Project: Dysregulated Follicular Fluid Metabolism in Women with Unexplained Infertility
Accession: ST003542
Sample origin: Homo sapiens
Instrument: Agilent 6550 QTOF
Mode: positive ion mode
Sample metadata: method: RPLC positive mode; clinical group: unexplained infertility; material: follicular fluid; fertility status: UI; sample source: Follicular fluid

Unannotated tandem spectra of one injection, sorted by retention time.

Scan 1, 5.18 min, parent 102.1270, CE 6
strong (>30%): 102.127
medium (5-30%): 102.091
weak (<5%): 101.061 101.076 102.043

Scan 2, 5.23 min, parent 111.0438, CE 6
strong (>30%): 111.044
medium (5-30%): 111.081
weak (<5%): 110.062

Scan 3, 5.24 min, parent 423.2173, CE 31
strong (>30%): 423.217
medium (5-30%): 105.032 130.158 183.099 184.071 421.220
weak (<5%): 122.066 180.134 215.103 248.173

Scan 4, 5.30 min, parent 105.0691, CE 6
strong (>30%): 105.069
medium (5-30%): 103.054

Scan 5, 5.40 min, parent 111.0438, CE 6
strong (>30%): 111.044
weak (<5%): 110.059 110.758 111.078

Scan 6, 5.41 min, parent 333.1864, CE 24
strong (>30%): 230.045 333.186
weak (<5%): 116.051 120.084 121.064 143.067 155.069 173.077 179.082 231.047

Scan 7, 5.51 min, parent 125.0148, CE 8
strong (>30%): 125.014
weak (<5%): 100.995

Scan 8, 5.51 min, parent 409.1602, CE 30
strong (>30%): 409.157
medium (5-30%): 103.021 104.020 121.062 123.078 147.046 180.077 289.099 391.191 407.205

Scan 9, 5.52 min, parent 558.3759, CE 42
strong (>30%): 135.056 167.072 201.088 278.178 430.807
medium (5-30%): 179.059 193.095 248.052 288.962 298.157

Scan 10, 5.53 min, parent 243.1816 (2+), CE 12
strong (>30%): 102.091 302.194
medium (5-30%): 123.116 243.182 303.197
weak (<5%): 103.093 119.085 184.170 424.305 425.305

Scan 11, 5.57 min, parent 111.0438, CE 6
strong (>30%): 111.044
medium (5-30%): 111.080
weak (<5%): 110.067 110.103

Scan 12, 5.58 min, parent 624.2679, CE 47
strong (>30%): 125.015 179.061 207.055 220.088 238.098
medium (5-30%): 128.061 151.029 152.026 450.726
weak (<5%): 175.121

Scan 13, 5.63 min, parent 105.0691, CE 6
strong (>30%): 105.069
medium (5-30%): 103.054

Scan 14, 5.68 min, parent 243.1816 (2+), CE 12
strong (>30%): 102.091 243.182 302.193
medium (5-30%): 123.116 424.303
weak (<5%): 128.106 211.128 245.114 284.184 303.198

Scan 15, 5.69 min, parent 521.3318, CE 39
strong (>30%): 102.090
medium (5-30%): 103.092 123.115 128.105 302.194 485.356
weak (<5%): 103.036 149.981 184.165 319.161

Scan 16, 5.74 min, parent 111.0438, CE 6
strong (>30%): 111.044
weak (<5%): 110.057 111.081

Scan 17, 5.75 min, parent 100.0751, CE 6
strong (>30%): 100.076
medium (5-30%): 100.112

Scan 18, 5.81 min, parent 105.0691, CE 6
strong (>30%): 105.069
weak (<5%): 103.051

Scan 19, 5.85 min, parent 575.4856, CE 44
strong (>30%): 125.069 210.107 230.155 376.254 398.241
medium (5-30%): 109.064 118.066 139.072 200.235 209.127

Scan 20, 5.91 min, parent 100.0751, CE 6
strong (>30%): 100.039 100.074 100.084 100.109

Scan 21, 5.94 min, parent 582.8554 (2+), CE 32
strong (>30%): 395.230
medium (5-30%): 395.732
weak (<5%): 102.091 116.052 147.048 205.138 206.153 207.606 302.182 414.205

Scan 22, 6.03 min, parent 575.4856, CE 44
strong (>30%): 113.130 121.097 126.091 168.099 293.205 302.187 376.253 418.233 449.159
medium (5-30%): 127.145

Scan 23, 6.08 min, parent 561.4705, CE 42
strong (>30%): 376.258
medium (5-30%): 113.128 185.107 209.128 250.113 264.069 292.198 293.182 354.800 358.241

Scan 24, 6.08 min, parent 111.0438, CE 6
strong (>30%): 111.044
weak (<5%): 111.022 111.079

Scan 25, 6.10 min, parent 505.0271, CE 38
strong (>30%): 116.051 130.157
medium (5-30%): 357.000
weak (<5%): 117.054 128.141 129.018 208.977 271.039 347.180 355.980

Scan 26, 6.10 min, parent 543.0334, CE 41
strong (>30%): 247.999 293.986
medium (5-30%): 191.953 246.991 294.990 310.987 327.970 355.968
weak (<5%): 161.094 240.962

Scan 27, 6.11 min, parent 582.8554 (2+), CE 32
strong (>30%): 395.230
medium (5-30%): 395.731
weak (<5%): 131.067 148.110 180.091 216.860 302.181 408.122 414.204 448.186

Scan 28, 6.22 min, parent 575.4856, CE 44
strong (>30%): 102.090 127.150 138.121 151.053 186.089 216.121 290.216 299.060 400.190 558.179

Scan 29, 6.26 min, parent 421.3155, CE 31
strong (>30%): 376.258 377.260
medium (5-30%): 209.126 292.200 293.183 302.185
weak (<5%): 275.173 293.200 294.184 303.184

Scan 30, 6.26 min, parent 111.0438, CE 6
strong (>30%): 111.044
medium (5-30%): 111.079
weak (<5%): 110.055

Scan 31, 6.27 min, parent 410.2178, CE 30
strong (>30%): 326.160 377.260 410.217
medium (5-30%): 242.103 243.086 293.202 302.186 303.188 336.145 376.258

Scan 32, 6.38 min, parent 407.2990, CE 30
strong (>30%): 376.257 377.259
medium (5-30%): 209.123 292.198 293.183 302.183 358.247
weak (<5%): 105.032 275.171 294.185

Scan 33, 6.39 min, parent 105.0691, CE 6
strong (>30%): 105.069
weak (<5%): 103.053

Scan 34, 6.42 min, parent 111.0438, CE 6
strong (>30%): 111.043
weak (<5%): 110.059 110.077 111.081

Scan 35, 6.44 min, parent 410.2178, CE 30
strong (>30%): 326.159 336.143 376.256 377.259 410.214
medium (5-30%): 160.012 207.113 293.188 303.190 310.128

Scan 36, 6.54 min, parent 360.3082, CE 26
strong (>30%): 116.052
medium (5-30%): 109.100 117.055 124.082 131.083 147.113 209.187 211.959
weak (<5%): 107.085 125.094

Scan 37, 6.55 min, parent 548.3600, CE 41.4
strong (>30%): 114.089 133.084 138.125 194.092 209.164 211.112 237.080 261.074 369.252 404.104

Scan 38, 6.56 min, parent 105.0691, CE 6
strong (>30%): 105.069
medium (5-30%): 103.057

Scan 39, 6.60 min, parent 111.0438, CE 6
strong (>30%): 111.043
weak (<5%): 110.070 111.079

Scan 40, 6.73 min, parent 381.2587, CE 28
strong (>30%): 171.061 381.258
medium (5-30%): 109.098 173.077 296.011
weak (<5%): 109.064 111.070 175.120 193.003 265.052

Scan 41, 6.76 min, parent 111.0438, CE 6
strong (>30%): 111.044
weak (<5%): 110.063 111.080 111.275

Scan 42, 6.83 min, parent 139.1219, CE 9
strong (>30%): 139.122
medium (5-30%): 115.054 121.028
weak (<5%): 109.002 109.077 121.087 122.042

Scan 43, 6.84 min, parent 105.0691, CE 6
strong (>30%): 105.069
medium (5-30%): 103.053

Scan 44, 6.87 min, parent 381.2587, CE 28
strong (>30%): 171.061 381.259
medium (5-30%): 127.036 129.052 173.077
weak (<5%): 111.004 172.063 174.078 251.139 321.072

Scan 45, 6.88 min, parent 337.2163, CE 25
strong (>30%): 105.032 121.064 161.094 163.111 165.088 179.179 201.103 202.121 221.115 222.115

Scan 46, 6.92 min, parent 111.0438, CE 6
strong (>30%): 111.044
medium (5-30%): 111.078
weak (<5%): 110.066

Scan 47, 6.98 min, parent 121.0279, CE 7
strong (>30%): 121.028
weak (<5%): 105.068

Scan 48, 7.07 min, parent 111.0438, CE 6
strong (>30%): 111.044
weak (<5%): 110.065 111.082

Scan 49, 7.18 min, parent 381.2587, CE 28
strong (>30%): 171.061 381.259
medium (5-30%): 106.037 123.117 127.036 135.040 135.077 173.076 178.153 184.076

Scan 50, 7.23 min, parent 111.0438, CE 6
strong (>30%): 111.043
weak (<5%): 110.103 111.077 111.132

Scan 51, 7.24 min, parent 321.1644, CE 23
strong (>30%): 100.075
medium (5-30%): 111.070 127.055 128.055 144.095 156.137 163.112 275.200
weak (<5%): 177.089 257.269

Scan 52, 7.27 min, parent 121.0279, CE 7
strong (>30%): 121.028
weak (<5%): 105.065

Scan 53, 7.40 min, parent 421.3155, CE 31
strong (>30%): 376.257 377.259
medium (5-30%): 209.126 292.202 293.184 302.184
weak (<5%): 102.090 275.172 293.207 419.222

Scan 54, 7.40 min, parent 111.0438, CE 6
strong (>30%): 111.043
weak (<5%): 110.060 111.081 111.235

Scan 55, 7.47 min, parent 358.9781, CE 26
strong (>30%): 116.052
medium (5-30%): 109.064 211.961 328.225
weak (<5%): 111.079 117.055 153.089 310.214 340.225 358.976

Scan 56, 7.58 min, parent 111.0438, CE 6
strong (>30%): 111.043
weak (<5%): 111.081

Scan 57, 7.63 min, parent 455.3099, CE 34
strong (>30%): 107.084 455.308
medium (5-30%): 111.099 121.028 145.103 176.862 243.134 253.158 297.106 337.110

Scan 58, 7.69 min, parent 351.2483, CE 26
strong (>30%): 351.248
medium (5-30%): 111.083 115.051 119.049 119.082 135.064 172.082 181.078 227.170 244.162

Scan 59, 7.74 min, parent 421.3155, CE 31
strong (>30%): 376.258 377.260
medium (5-30%): 292.198 302.183 303.188
weak (<5%): 209.125 210.109 275.172 293.194 358.245

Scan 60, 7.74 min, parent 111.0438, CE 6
strong (>30%): 111.044
weak (<5%): 110.059 111.082 111.121

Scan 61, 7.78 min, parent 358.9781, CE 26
strong (>30%): 116.052
weak (<5%): 109.101 117.055 134.001 211.962 358.975

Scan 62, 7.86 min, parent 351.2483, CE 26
strong (>30%): 351.249
medium (5-30%): 107.083 108.080 116.053 119.085 131.083 219.134 260.159 318.134 334.210

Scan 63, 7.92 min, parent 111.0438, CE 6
strong (>30%): 111.043
weak (<5%): 111.081

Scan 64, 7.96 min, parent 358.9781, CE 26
strong (>30%): 116.052
medium (5-30%): 211.959
weak (<5%): 105.061 117.055 118.047 210.951 302.184 358.975

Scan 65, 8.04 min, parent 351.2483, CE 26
strong (>30%): 351.248
medium (5-30%): 105.032 107.083 116.052 137.095 149.132 157.100 163.111 199.921 323.128

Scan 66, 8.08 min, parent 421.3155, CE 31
strong (>30%): 376.258 377.261
medium (5-30%): 209.130 292.199 293.183 302.186
weak (<5%): 126.096 166.078 303.192 358.246

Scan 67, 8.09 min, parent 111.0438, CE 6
strong (>30%): 111.044
weak (<5%): 110.102 111.080 111.400

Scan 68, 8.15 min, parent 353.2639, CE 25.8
strong (>30%): 105.034 107.083 134.058 135.117 137.059 149.024 153.011 266.998 337.130 353.261

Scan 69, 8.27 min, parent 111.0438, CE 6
strong (>30%): 111.044
medium (5-30%): 111.077
weak (<5%): 110.143 111.101

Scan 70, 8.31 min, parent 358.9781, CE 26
strong (>30%): 116.052
medium (5-30%): 211.960
weak (<5%): 107.084 109.064 117.056 162.006 177.038 273.182 315.228 358.973

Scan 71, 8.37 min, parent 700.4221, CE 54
strong (>30%): 105.068 121.064
medium (5-30%): 124.999 133.084 184.072 243.134 249.128
weak (<5%): 139.047 145.061 283.190

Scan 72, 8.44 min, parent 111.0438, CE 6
strong (>30%): 111.044
weak (<5%): 110.092 111.080

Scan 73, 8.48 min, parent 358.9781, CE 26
strong (>30%): 116.052
weak (<5%): 107.085 115.039 117.054 125.096 127.071 137.095 210.952 211.963 248.207

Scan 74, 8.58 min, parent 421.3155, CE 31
strong (>30%): 376.257 377.259
medium (5-30%): 209.126 292.200 293.182 302.184
weak (<5%): 133.084 294.197 303.189 419.272

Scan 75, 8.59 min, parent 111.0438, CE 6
strong (>30%): 111.044
weak (<5%): 111.081

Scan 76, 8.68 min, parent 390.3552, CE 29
strong (>30%): 100.074 109.099 150.062 158.097 227.163 234.150 267.102 287.094
medium (5-30%): 114.088 358.108

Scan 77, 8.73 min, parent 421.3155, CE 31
strong (>30%): 376.257 377.260
medium (5-30%): 209.127 292.199 293.183 302.183
weak (<5%): 110.103 133.084 218.127 275.174

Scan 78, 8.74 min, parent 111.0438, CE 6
strong (>30%): 111.043
medium (5-30%): 111.079
weak (<5%): 110.011 111.007

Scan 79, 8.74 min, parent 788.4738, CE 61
strong (>30%): 104.106 105.068 121.063
medium (5-30%): 103.051 129.037 131.067 163.075 187.112 368.082 591.075

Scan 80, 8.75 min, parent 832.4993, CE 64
strong (>30%): 104.106
medium (5-30%): 105.068 110.099 119.086 121.062 123.081 146.984 306.239 313.272 459.252

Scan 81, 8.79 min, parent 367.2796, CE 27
strong (>30%): 139.036 155.082 197.128 367.277
medium (5-30%): 101.062 114.065 121.108 149.129 171.042 265.047

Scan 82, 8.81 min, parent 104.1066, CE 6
strong (>30%): 104.106
medium (5-30%): 103.053

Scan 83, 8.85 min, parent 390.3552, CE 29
strong (>30%): 121.099 154.076 158.093 173.130 191.144 211.148 219.075 234.109 357.223 360.146

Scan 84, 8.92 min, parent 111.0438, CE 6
strong (>30%): 111.044
weak (<5%): 110.062 110.960 111.078

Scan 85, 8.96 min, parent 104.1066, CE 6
strong (>30%): 104.106
medium (5-30%): 103.054 104.060

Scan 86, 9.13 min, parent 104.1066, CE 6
strong (>30%): 104.106
medium (5-30%): 103.052

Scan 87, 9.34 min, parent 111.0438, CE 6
strong (>30%): 111.044
weak (<5%): 110.107 111.082

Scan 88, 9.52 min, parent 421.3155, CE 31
strong (>30%): 376.257 377.260
medium (5-30%): 123.115 209.127 275.171 292.199 293.183 302.184
weak (<5%): 105.069 210.110

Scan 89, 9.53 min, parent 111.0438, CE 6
strong (>30%): 111.044
weak (<5%): 110.035 110.059 111.084 111.143

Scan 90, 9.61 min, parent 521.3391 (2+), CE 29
strong (>30%): 104.107 184.072
medium (5-30%): 105.110 125.000 460.248
weak (<5%): 146.979 166.061 185.074 258.107 521.338

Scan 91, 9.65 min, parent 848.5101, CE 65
strong (>30%): 105.068
medium (5-30%): 123.046 133.102 164.069 196.087 205.123 225.137 287.136 623.324 811.482

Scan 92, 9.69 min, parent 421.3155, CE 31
strong (>30%): 376.257 377.259
medium (5-30%): 275.173 292.198 293.185 293.205 302.184
weak (<5%): 121.097 209.125 219.126

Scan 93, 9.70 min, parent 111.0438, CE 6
strong (>30%): 111.043
weak (<5%): 111.081 111.279

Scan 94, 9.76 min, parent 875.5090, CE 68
strong (>30%): 104.106 105.068 146.981
medium (5-30%): 123.083 133.084 146.057 234.156 272.146 487.289 512.162

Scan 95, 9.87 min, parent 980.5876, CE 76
strong (>30%): 104.106 131.084
medium (5-30%): 120.092 163.015 166.060 239.047 241.048 337.019 338.018 341.300

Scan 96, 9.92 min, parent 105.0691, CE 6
strong (>30%): 105.069
medium (5-30%): 103.054

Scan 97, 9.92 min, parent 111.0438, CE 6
strong (>30%): 111.043
medium (5-30%): 111.078

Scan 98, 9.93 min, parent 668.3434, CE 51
strong (>30%): 337.021 393.082 469.112 525.172 581.242
medium (5-30%): 104.106 108.012 163.013 188.105 239.043

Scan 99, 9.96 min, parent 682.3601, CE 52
strong (>30%): 147.116 337.019 393.081
medium (5-30%): 123.083 189.161 257.056 469.119 525.169 525.185 581.242

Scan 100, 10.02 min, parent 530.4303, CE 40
strong (>30%): 209.128 292.199
medium (5-30%): 105.069 121.063 125.069 126.052 208.144 218.129 512.414 530.426
